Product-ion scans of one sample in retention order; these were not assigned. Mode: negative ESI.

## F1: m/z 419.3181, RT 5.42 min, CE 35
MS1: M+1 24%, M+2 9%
82.032 29
89.024 100
94.857 32
148.956 76
187.081 31
262.088 32
357.282 57
359.687 29

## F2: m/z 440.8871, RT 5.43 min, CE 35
80.014 18
104.863 18
146.961 38
174.955 100
220.171 19
242.954 21
249.131 21
304.913 41
411.817 21

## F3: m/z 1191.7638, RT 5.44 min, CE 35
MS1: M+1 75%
123.835 14
167.925 15
210.209 18
221.154 32
243.847 19
290.027 19
484.040 21
533.271 21
806.028 29
915.595 100
969.604 89

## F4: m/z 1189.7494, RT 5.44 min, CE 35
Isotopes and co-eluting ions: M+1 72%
114.011 15
204.855 21
221.154 54
241.095 22
264.809 23
643.104 23
777.812 24
851.364 23
852.042 24
967.588 61
1189.752 100

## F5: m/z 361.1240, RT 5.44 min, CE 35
61.988 100
70.987 8
80.003 8
98.866 8
155.113 9
208.181 8
228.229 8
234.797 9

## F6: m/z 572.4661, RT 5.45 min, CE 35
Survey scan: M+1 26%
97.943 12
147.045 13
164.071 42
197.119 13
209.956 14
265.042 14
343.249 15
526.337 19
534.050 12
544.617 13
572.467 100

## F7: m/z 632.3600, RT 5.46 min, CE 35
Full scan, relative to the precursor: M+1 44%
77.918 26
100.933 100
115.920 48
117.986 28
158.975 85
190.019 28
379.757 33
500.720 30
509.882 29
608.258 27

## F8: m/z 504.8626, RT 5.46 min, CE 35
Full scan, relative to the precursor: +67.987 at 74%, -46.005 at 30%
77.925 21
164.926 100
174.955 35
228.277 22
232.912 27
280.186 26

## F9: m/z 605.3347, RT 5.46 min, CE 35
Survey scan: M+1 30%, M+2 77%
97.018 14
100.933 100
115.920 28
158.975 64
235.177 14
277.861 16
377.200 13
447.419 16
531.857 16

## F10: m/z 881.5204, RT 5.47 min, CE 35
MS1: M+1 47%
112.985 100
117.007 60
124.059 44
162.826 51
182.042 51
185.780 64
293.160 63
294.737 67
403.731 65
482.729 81
663.112 83

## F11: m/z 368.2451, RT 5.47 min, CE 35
63.069 18
75.954 18
124.857 17
156.107 18
199.044 46
224.076 75
224.266 21
268.066 27
296.097 56
324.092 100
339.241 18
339.366 20
361.728 20

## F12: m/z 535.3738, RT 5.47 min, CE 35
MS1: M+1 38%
77.945 28
89.024 100
136.179 27
158.974 35
175.079 26
269.997 27
364.817 22
500.849 25

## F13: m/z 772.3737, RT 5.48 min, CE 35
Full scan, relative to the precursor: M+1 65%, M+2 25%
100.933 40
101.930 12
102.881 10
115.920 32
158.975 51
176.896 18
221.945 23
283.255 20
379.083 19
462.284 70
594.382 100
726.478 64

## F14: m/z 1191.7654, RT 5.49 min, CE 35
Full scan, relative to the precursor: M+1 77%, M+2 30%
126.170 15
139.929 14
158.184 18
221.153 31
221.764 21
229.220 19
240.089 17
276.203 20
277.179 31
307.057 21
465.668 25
605.912 20
915.594 100
938.954 25
969.606 42

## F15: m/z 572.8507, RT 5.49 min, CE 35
112.099 53
115.074 56
136.078 55
154.032 58
164.927 98
174.956 100
220.253 51
249.983 50
305.031 54
350.822 56
376.094 54
414.794 60
429.132 65
539.535 61
540.443 58

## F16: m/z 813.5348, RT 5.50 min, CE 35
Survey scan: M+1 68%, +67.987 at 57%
112.985 100
123.855 47
130.018 49
258.023 83
282.697 76
293.012 68
351.966 69
354.416 62
369.324 63
451.138 68
472.695 68
552.033 65
601.059 77
721.816 70
747.216 69

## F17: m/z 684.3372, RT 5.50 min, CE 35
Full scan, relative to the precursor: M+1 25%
112.985 100
124.961 26
144.112 29
322.829 23
483.490 25
506.321 92
638.414 47

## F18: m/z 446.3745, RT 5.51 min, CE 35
68.995 8
107.069 7
112.985 40
163.076 14
171.209 7
173.996 9
174.955 14
242.943 10
332.959 7
343.837 8
446.375 100

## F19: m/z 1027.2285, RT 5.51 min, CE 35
109.947 59
133.836 68
135.949 78
149.009 95
215.885 77
255.236 91
272.785 86
336.988 86
386.342 100
389.818 90
637.190 85

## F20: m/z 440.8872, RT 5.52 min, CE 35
88.888 17
146.960 28
174.955 86
194.015 19
200.845 18
231.030 17
233.899 19
304.913 100
340.352 20
377.425 19
394.004 20
433.501 18

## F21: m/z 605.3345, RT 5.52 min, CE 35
100.933 87
112.985 23
115.920 66
155.852 14
156.851 14
158.975 100
428.211 14
463.314 16

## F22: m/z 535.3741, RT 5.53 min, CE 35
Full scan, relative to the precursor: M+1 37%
89.024 100
114.975 42
220.000 46
426.327 44
444.010 55

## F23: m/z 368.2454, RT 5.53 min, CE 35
65.931 16
224.076 44
251.132 17
268.066 21
271.156 14
285.837 17
296.097 51
322.988 16
324.092 100
359.298 16

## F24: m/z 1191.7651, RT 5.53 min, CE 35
118.889 43
150.805 56
254.944 67
341.362 75
441.539 71
565.522 69
638.531 77
915.594 90
967.434 100
1001.436 75

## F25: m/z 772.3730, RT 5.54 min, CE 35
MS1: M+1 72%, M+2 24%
88.972 13
88.975 10
100.127 15
100.933 49
115.920 27
119.127 18
133.171 17
135.035 22
142.102 20
147.126 19
158.975 42
170.866 20
173.213 18
180.871 23
255.000 23
265.828 25
297.732 22
397.880 21
426.834 25
440.031 28
450.533 25
462.286 60
594.382 100
651.109 27
726.480 78

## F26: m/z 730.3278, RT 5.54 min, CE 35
100.934 26
115.921 20
158.976 51
297.898 16
306.990 18
310.254 16
462.254 30
462.288 100
528.450 21
552.339 63
594.387 66
684.437 99

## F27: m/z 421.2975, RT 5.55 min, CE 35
89.024 100
92.955 31
130.119 29
148.956 56
169.995 29
238.075 29
357.282 91
375.273 34

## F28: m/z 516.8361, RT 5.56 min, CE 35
72.063 60
98.050 64
101.882 73
112.985 91
171.217 74
244.886 91
281.120 63
312.873 100
354.130 75
372.239 70

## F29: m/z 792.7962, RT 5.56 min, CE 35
93.963 40
137.182 55
228.033 68
287.216 71
350.740 74
659.359 83
731.128 100
732.566 80

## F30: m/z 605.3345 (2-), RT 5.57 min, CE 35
112.985 6
115.920 20
123.535 7
125.237 7
127.216 7
127.420 8
141.066 7
143.300 7
147.034 7
158.974 32
171.141 8
173.406 100
179.898 8
190.388 8
228.005 9
310.041 9
315.236 10
326.084 10
334.755 11
441.938 9
490.795 10

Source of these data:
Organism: Homo sapiens
Mass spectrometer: Obitrap ID-X Tribrid
Sample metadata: decomposition stage: Skeletonised; clinical group: deceased body donor; material: tibial bone; method: HILIC, negative ESI, metabolomics; time: 790 days post-mortem
Title: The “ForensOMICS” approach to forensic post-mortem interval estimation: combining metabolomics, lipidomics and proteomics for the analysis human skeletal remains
